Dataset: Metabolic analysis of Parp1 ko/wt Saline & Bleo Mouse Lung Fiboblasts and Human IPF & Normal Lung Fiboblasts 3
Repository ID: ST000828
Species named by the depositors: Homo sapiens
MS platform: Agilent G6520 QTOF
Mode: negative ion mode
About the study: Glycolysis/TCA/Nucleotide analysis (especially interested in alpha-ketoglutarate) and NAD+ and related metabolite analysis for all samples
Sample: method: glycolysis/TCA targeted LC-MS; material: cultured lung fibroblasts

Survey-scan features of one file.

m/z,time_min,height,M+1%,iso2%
176.990,0.72,9.4e2,-,-
593.977,0.72,7.5e2,-,-
1043.041,0.72,5.8e2,-,-
235.179,0.73,8.8e2,-,-
263.052,0.75,1.2e3,-,-
210.931,0.77,1.1e3,-,-
194.905,0.77,7.2e2,-,-
999.013,0.78,9.3e2,-,-
130.085,0.82,7.7e2,-,-
208.073,0.83,1.1e3,-,-
780.025,0.85,9.8e2,-,-
757.980,0.87,6.5e2,-,-
152.934,0.88,8.0e2,-,-
271.084,0.88,7.0e2,-,-
113.021,0.88,6.1e2,-,-
347.007,0.90,6.7e2,-,-
469.942,0.90,6.3e2,-,-
449.101,0.90,6.1e2,-,-
150.935,0.92,1.1e3,-,-
305.018,0.95,1.0e3,-,-
345.082,0.95,6.1e2,-,-
209.068,0.95,6.0e2,-,-
347.012,0.97,7.7e2,-,-
269.246,0.98,6.8e2,-,-
258.920,1.02,1.2e3,-,-
177.041,1.02,6.3e2,-,-
969.004,1.07,7.6e2,-,-
242.177,1.07,6.0e2,-,-
305.014,1.08,7.7e2,-,-
199.170,1.08,6.7e2,-,-
232.922,1.10,1.0e3,-,-
311.168,1.10,8.8e2,-,-
235.179,1.13,1.0e3,-,-
152.934,1.15,7.5e2,-,-
715.972,1.17,1.1e3,-,-
330.918,1.17,8.2e2,-,-
345.090,1.17,6.3e2,-,-
121.033,1.18,1.2e3,-,-
305.018,1.18,9.5e2,-,-
757.971,1.18,7.3e2,-,-
232.926,1.18,7.2e2,-,-
223.019,1.18,7.1e2,-,-
380.982,1.18,5.9e2,-,-
345.011,1.18,5.8e2,-,-
248.042,1.20,1.6e3,-,-
253.219,1.20,9.6e2,-,-
177.038,1.22,7.3e2,-,-
357.929,1.22,7.2e2,-,-
357.932,1.23,1.0e3,-,-
481.960,1.23,8.3e2,-,-
249.974,1.23,6.4e2,-,-
312.910,1.23,5.8e2,-,-
999.020,1.28,7.5e2,-,-
210.931,1.30,1.1e3,-,-
330.922,1.30,7.0e2,-,-
469.943,1.30,6.9e2,-,-
262.061,1.32,6.2e2,-,-
280.979,1.32,6.1e2,-,-
113.019,1.35,6.6e2,-,-
248.042,1.37,1.5e3,-,-
171.100,1.37,7.4e2,-,-
154.946,1.38,1.8e3,-,-
345.084,1.38,6.0e2,-,-
423.091,1.40,6.0e2,-,-
299.000,1.42,9.0e2,-,-
1036.069,1.42,5.8e2,-,-
258.922,1.43,1.2e3,-,-
174.990,1.43,1.1e3,-,-
1007.997,1.43,1.0e3,-,-
199.168,1.43,7.3e2,-,-
347.008,1.45,7.1e2,-,-
725.510,1.45,5.8e2,-,-
209.069,1.48,6.2e2,-,-
345.010,1.48,5.9e2,-,-
298.997,1.50,9.4e2,-,-
232.925,1.50,9.3e2,-,-
269.245,1.50,8.8e2,-,-
129.091,1.50,8.2e2,-,-
417.075,1.50,7.6e2,-,-
274.051,1.52,1.2e3,-,-
279.230,1.52,7.2e2,-,-
263.052,1.53,1.4e3,-,-
152.934,1.53,9.4e2,-,-
435.082,1.55,9.6e2,-,-
330.920,1.55,7.3e2,-,-
347.011,1.57,9.1e2,-,-
603.957,1.57,8.5e2,-,-
1004.999,1.57,6.0e2,-,-
1010.022,1.57,5.7e2,-,-
757.978,1.58,8.4e2,-,-
258.918,1.58,8.2e2,-,-
340.995,1.58,7.3e2,-,-
225.077,1.58,6.1e2,-,-
968.992,1.60,9.9e2,-,-
994.027,1.60,8.9e2,-,-
194.908,1.60,7.0e2,-,-
1036.053,1.60,6.2e2,-,-
858.976,1.62,6.4e2,-,-
417.071,1.65,9.3e2,-,-
176.044,1.68,1.9e3,-,-
305.018,1.68,9.6e2,-,-
209.065,1.70,6.1e2,-,-
671.265,1.73,1.2e3,-,-
176.988,1.73,1.1e3,-,-
165.039,1.73,1.1e3,-,-
269.248,1.73,8.3e2,-,-
415.300,1.73,7.5e2,-,-
695.310,1.73,7.4e2,53,-
242.177,1.75,1.4e3,-,-
223.023,1.75,1.3e3,-,-
239.058,1.75,9.8e2,-,-
575.484,1.75,9.2e2,-,-
1034.996,1.75,6.7e2,-,-
439.277,1.75,6.0e2,-,-
461.284,1.77,7.5e2,-,-
463.302,1.77,5.9e2,-,-
121.032,1.78,1.2e3,-,-
842.553,1.78,9.5e2,76,87
305.248,1.78,7.9e2,-,-
828.987,1.78,7.5e2,-,-
593.975,1.78,7.0e2,-,-
142.021,1.78,6.5e2,-,-
187.096,1.78,6.1e2,-,-
445.184,1.80,1.4e3,-,-
177.038,1.80,8.5e2,-,-
841.566,1.80,7.3e2,-,-
112.986,1.80,5.7e2,-,-
792.541,1.82,9.5e2,-,-
136.891,1.83,1.1e3,-,-
197.806,1.83,9.9e2,-,-
345.087,1.83,8.4e2,-,-
195.808,1.83,8.1e2,-,-
470.255,1.83,6.3e2,-,-
271.086,1.85,7.5e2,-,-
250.039,1.85,6.4e2,-,-
171.101,1.87,8.0e2,-,-
274.050,1.88,1.1e3,-,-
339.027,1.88,8.6e2,-,-
210.929,1.88,8.0e2,-,-
529.287,1.88,6.6e2,-,-
232.924,1.90,8.7e2,-,-
136.933,1.90,7.7e2,-,-
199.805,1.90,5.7e2,-,-
793.550,1.92,9.9e2,-,-
195.810,1.92,8.4e2,-,-
177.042,1.92,7.7e2,-,-
1080.012,1.92,6.6e2,-,-
530.298,1.93,1.2e3,48,74
767.519,1.93,8.6e2,-,-
263.096,1.93,7.7e2,-,-
895.260,1.93,6.2e2,79,-
582.373,1.95,1.1e3,-,-
542.338,1.97,1.4e3,-,-
487.284,1.97,9.8e2,-,-
136.937,1.97,8.7e2,-,-
647.126,1.97,6.8e2,-,-
581.363,1.97,6.6e2,-,-
793.166,1.97,6.0e2,-,-
570.465,1.98,1.6e3,-,-
814.526,1.98,1.1e3,-,-
795.160,1.98,7.3e2,-,-
365.238,2.00,7.9e2,-,-
391.259,2.00,7.9e2,-,-
544.332,2.00,7.0e2,-,-
821.582,2.00,6.7e2,-,-
830.580,2.02,1.6e3,-,-
554.342,2.02,1.5e3,37,-
793.565,2.02,1.4e3,-,-
843.569,2.02,1.3e3,-,-
803.562,2.02,1.0e3,-,-
235.176,2.02,8.8e2,-,-
487.290,2.02,7.6e2,-,-
263.094,2.02,6.2e2,-,-
450.356,2.03,9.4e2,-,-
453.308,2.03,8.5e2,-,-
451.319,2.03,7.2e2,47,-
754.545,2.03,6.3e2,-,-
780.025,2.05,1.4e3,-,-
253.216,2.05,1.3e3,-,-
225.023,2.05,9.0e2,-,-
466.324,2.05,6.4e2,-,-
423.270,2.05,6.3e2,-,-
711.552,2.07,1.3e3,-,-
462.291,2.07,1.1e3,-,-
552.334,2.07,8.7e2,-,-
831.593,2.07,8.2e2,-,-
752.540,2.07,7.7e2,-,-
186.114,2.07,7.0e2,-,-
665.517,2.07,5.9e2,-,-
704.583,2.08,1.6e3,48,-
653.532,2.08,1.4e3,-,-
625.498,2.08,1.1e3,-,-
800.541,2.08,8.5e2,-,-
425.299,2.08,7.9e2,-,-
600.506,2.08,6.7e2,-,-
673.500,2.08,6.7e2,-,-
663.504,2.08,6.3e2,-,-
750.540,2.08,6.2e2,76,-
224.028,2.10,1.7e3,-,-
685.544,2.10,1.7e3,53,93
